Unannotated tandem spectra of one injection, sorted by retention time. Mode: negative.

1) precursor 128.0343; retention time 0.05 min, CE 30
82.0284	2
84.0441	1
128.0341	100

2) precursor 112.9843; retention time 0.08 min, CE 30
68.9943	100
112.9842	5

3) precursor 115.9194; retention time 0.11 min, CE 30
64.0043	4
65.0131	67
68.9943	14
72.0440	7
73.0281	52
77.9361	5
87.0619	5
88.0387	5
89.0130	100
89.9944	5
90.0085	11
99.9244	26
115.9192	6

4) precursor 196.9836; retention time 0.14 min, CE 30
61.9870	3
103.9752	10
112.9843	6
126.9040	3
130.9913	34
160.8410	28
162.8380	75
196.9835	100

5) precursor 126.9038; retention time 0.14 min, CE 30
76.9561	1
82.0283	1
126.9038	100

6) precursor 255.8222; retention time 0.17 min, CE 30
219.8449	100

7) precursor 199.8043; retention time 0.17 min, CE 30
162.8381	74
164.8351	66
199.8043	100

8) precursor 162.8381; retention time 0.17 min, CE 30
59.0123	2
65.0132	5
85.0279	2
92.9944	2
115.9195	3
116.9274	4
118.9913	33
119.0487	2
125.8721	2
127.8694	2
134.8933	3
142.9915	5
157.8616	5
159.8589	4
160.8417	2
162.8381	100

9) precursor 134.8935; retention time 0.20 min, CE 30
65.0131	3
65.9971	4
68.0130	2
70.9641	1
72.0804	1
92.0240	7
99.9244	5
107.0240	3
107.0348	5
114.9986	1
118.1070	1
134.8934	100

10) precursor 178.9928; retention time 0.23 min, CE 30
57.9742	8
84.9893	8
130.9913	100
144.8704	6
150.9529	5
178.9927	45

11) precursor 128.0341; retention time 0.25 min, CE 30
82.0282	2
84.0441	1
85.0281	1
128.0340	100

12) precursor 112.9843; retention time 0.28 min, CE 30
68.9943	100
112.9843	6

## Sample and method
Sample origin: Homo sapiens
Instrument: Thermo LTQ XL
Material: lung tissue
Method: reversed phase C18 UPLC, LTQ XL
Sample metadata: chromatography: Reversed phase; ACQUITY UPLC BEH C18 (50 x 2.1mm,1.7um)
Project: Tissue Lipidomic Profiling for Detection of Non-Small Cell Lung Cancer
